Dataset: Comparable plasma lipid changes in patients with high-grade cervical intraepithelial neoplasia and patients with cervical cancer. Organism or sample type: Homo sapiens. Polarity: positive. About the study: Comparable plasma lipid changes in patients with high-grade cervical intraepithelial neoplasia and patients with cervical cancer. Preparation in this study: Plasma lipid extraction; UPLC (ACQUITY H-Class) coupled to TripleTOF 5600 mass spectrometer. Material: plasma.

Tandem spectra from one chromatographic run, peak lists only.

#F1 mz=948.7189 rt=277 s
211.100 2
945.563 4
945.763 3
948.711 72
948.720 100

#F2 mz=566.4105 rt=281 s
59.066 4
474.345 8
566.404 79
566.415 100

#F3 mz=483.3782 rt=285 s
177.113 6
466.347 6
466.399 6
474.852 15
474.861 40
474.877 15
474.883 15
475.363 9
483.372 100
483.382 50

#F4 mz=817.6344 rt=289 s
304.256 3
755.850 3
756.087 3
756.355 3
757.996 3
800.617 7
817.626 61
817.634 57
817.646 100

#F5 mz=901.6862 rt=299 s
247.129 6
579.184 6
795.847 6
797.737 6
808.556 6
901.673 100
901.695 99

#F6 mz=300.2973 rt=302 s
133.081 11
177.111 11
283.169 100
283.174 72
283.178 89
283.183 39

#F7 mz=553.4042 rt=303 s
184.068 5
184.083 5
487.962 5
535.401 10
553.396 63
553.403 100
553.410 74

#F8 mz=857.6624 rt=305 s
434.929 5
753.715 5
769.812 5
795.416 5
795.683 5
857.656 100
857.672 86

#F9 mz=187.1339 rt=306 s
55.059 10
88.023 40
127.956 30
142.068 20
145.099 40
169.961 20
187.132 100

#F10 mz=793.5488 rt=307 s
303.259 6
793.540 100
793.552 88

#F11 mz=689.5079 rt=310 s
319.768 8
689.500 91
689.511 100

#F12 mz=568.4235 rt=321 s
161.129 7
476.357 7
551.451 14
568.421 100
568.432 68

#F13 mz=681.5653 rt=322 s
133.084 7
619.808 14
681.557 57
681.568 100

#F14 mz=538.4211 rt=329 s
281.064 10
282.048 10
505.083 15
505.112 10
521.104 10
521.133 15
534.255 10
538.427 100

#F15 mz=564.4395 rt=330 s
59.064 5
564.440 100

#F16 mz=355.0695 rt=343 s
59.074 11
295.196 22
338.337 89
338.343 89
338.348 100
338.356 55

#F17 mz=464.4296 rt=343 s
447.108 29
447.117 43
447.395 71
447.401 86
447.407 78
447.415 100
464.427 64
464.433 78

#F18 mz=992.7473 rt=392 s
197.157 7
308.316 7
886.564 7
886.918 7
888.795 7
888.892 7
989.601 7
992.737 54
992.754 100

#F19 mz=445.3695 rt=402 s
59.064 44
59.069 44
185.118 44
428.374 58
428.379 100
445.374 86

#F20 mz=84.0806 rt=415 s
84.041 4
84.056 9
84.080 100
84.083 65
84.087 39

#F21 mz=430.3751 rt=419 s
59.073 6
87.049 6
233.245 6
241.205 6
266.844 6
313.858 6
325.878 6
329.026 6
342.030 6
344.895 6
413.374 11
430.373 100

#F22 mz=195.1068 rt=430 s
89.059 61
133.084 39
134.886 39
153.075 39
177.098 39
195.107 100

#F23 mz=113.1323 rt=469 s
55.028 50
57.069 50
65.042 50
69.031 50
69.043 50
70.072 50
72.045 50
84.070 50
84.084 50
84.996 100
85.005 50
113.134 50

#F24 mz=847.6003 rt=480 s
570.531 24
570.538 57
570.552 38
570.558 49
830.546 16
830.554 24
830.562 27
830.583 29
830.595 19
847.588 94
847.604 100
847.612 89

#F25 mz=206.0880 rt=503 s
57.070 5
146.919 28
149.019 17
149.024 67
150.023 100
150.030 72
206.084 22

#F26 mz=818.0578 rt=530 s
806.560 48
806.572 36
807.551 37
807.563 49
807.584 39
818.049 100
818.061 63

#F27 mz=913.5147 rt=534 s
615.328 4
623.878 4
645.479 9
828.536 4
913.509 73
913.518 100

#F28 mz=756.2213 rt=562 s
184.076 100
185.078 50
572.487 50
573.329 50
640.799 50
675.925 50
676.347 50
682.616 50
696.488 50
729.554 50
732.514 50
732.560 50
738.599 50
753.600 50
754.295 50

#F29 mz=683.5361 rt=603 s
109.105 5
337.266 17
338.263 11
385.286 11
648.484 11
666.453 11
683.533 100
683.540 83

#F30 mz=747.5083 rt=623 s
704.457 6
747.504 71
747.516 100

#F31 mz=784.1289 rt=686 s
184.078 100
754.685 100
759.568 100
760.546 100
781.558 100
781.602 100
782.159 100
782.499 100

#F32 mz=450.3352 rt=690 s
59.063 11
59.067 18
59.091 6
60.068 6
60.082 6
145.123 6
227.042 6
233.141 6
304.943 6
323.144 6
450.333 64
450.339 100

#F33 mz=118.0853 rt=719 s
58.070 5
59.074 7
86.093 5
86.097 10
86.099 17
101.119 10
118.082 55
118.085 100

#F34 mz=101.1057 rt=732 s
54.987 5
55.059 9
56.985 5
57.038 5
57.051 5
59.052 9
59.060 14
83.000 9
83.087 9
101.104 38
101.109 100

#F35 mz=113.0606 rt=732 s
55.026 12
58.070 12
69.035 24
69.040 24
69.047 24
85.073 12
85.102 12
96.080 12
113.058 100
113.061 74
113.064 74

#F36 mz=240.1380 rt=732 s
85.048 15
89.060 15
127.082 15
127.085 31
127.088 38
133.087 15
180.974 15
198.085 15
198.120 15
211.145 8
240.138 100

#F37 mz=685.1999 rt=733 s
430.092 11
685.192 100
685.203 67

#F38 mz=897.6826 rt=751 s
839.618 46
839.626 46
839.634 46
839.642 52
839.659 40
897.675 100
897.688 99

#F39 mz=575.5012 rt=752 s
59.061 5
245.222 5
390.109 5
411.336 5
413.264 5
471.941 5
488.324 5
515.111 5
531.794 5
531.967 5
575.503 100
575.509 99

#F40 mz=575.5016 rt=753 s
59.064 11
485.272 5
493.919 5
515.865 5
517.316 5
517.442 5
531.390 5
531.856 5
531.970 5
575.499 67
575.506 100

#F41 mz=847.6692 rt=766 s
787.443 10
789.589 26
789.597 42
789.609 37
789.621 58
789.629 100
789.637 26
789.645 26
790.658 10
847.663 86
847.675 96

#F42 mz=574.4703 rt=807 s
58.893 4
59.060 22
59.067 8
59.073 13
314.076 4
381.936 4
424.944 4
426.909 4
461.186 4
557.415 8
574.463 92
574.473 100

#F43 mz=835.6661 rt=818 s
186.082 4
835.655 100
835.663 72
835.675 52

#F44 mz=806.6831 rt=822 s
386.281 9
748.616 18
774.670 13
806.678 100

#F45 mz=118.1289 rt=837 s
58.069 18
59.073 18
72.088 11
76.077 11
86.095 53
100.122 11
101.123 18
118.128 100

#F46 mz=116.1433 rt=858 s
72.083 1
74.099 12
116.143 100

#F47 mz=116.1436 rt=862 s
72.080 1
74.098 11
116.143 100

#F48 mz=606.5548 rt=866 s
141.125 4
546.890 8
606.547 97
606.558 100

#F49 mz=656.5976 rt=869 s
383.313 11
439.365 11
439.376 27
439.385 17
656.600 95
656.607 100

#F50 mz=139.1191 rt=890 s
56.055 8
69.035 8
77.045 8
79.061 8
80.948 8
81.965 8
83.088 8
93.069 8
95.017 8
95.055 8
97.039 8
97.061 8
97.070 8
97.078 31
139.120 100

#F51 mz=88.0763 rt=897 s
88.110 14
88.111 49
88.113 100
88.114 97
88.115 41
88.117 13

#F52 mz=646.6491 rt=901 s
628.658 6
644.639 6
646.650 100
646.657 79

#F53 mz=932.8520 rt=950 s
635.588 5
914.893 5
932.844 63
932.852 100
932.861 78

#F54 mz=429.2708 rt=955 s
59.062 19
88.111 12
371.225 12
429.266 82
429.272 100

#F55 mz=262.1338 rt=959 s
70.042 7
96.929 7
115.065 7
137.069 7
142.031 7
157.081 7
185.139 7
187.093 7
202.095 7
202.174 7
203.960 7
204.101 7
218.095 7
220.082 7
262.132 100

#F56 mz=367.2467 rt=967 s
59.065 16
88.110 95
88.113 90
88.115 100
88.121 27
89.116 42
89.120 26
301.139 10
350.300 10
367.248 64

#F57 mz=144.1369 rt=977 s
59.063 19
60.049 12
74.096 12
74.102 12
102.088 19
102.096 31
102.128 12
144.137 82
144.140 100

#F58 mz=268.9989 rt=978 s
104.994 18
105.033 9
120.981 9
186.169 9
186.993 36
186.997 27
251.965 18
251.972 18
269.002 100

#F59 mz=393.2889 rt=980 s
149.019 25
149.025 33
150.027 33
151.033 25
169.043 16
263.150 16
393.285 75
393.291 100

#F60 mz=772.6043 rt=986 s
755.589 10
772.598 73
772.605 100

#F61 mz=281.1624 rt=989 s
149.020 41
149.027 29
150.022 67
150.028 54
151.028 100
151.033 37
207.089 50
207.095 54
281.164 79

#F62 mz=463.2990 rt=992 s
59.060 19
430.089 31
446.110 37
446.119 68
446.125 93
446.134 62
463.295 81
463.301 100

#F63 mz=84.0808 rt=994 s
56.049 4
84.078 79
84.082 100

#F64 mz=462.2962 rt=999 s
429.084 22
429.093 26
429.110 16
445.102 29
445.114 58
445.120 100
445.129 51
445.138 26
462.292 16

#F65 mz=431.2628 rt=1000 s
59.064 10
371.151 10
373.204 10
431.264 100

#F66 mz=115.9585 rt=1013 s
72.084 5
74.099 100

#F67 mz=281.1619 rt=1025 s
149.019 16
149.026 26
150.024 37
150.028 42
151.026 53
151.030 63
205.079 10
206.094 16
207.087 42
207.091 42
207.097 26
281.164 100

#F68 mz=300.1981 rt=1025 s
89.058 8
133.090 12
217.057 8
283.167 42
283.171 100
283.176 61
283.183 42
283.219 4
283.262 4
283.297 4
283.916 4
300.194 27
300.201 42

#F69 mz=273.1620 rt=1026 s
57.045 3
215.002 13
215.012 10
273.162 100

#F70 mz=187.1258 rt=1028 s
104.991 15
127.951 15
127.958 19
145.099 15
169.965 100
169.968 73
187.123 88

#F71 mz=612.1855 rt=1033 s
118.122 5
313.268 11
357.062 11
595.475 11
612.185 95
612.192 100

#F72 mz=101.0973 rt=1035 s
55.058 6
55.071 6
57.076 6
58.956 6
59.047 6
59.053 18
59.058 11
59.065 11
59.070 18
83.087 18
101.096 100

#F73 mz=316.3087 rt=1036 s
281.249 21
299.274 28
299.281 65
299.286 65
299.291 100
299.298 79
299.303 58

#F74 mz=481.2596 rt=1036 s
88.112 18
481.256 100
481.265 74
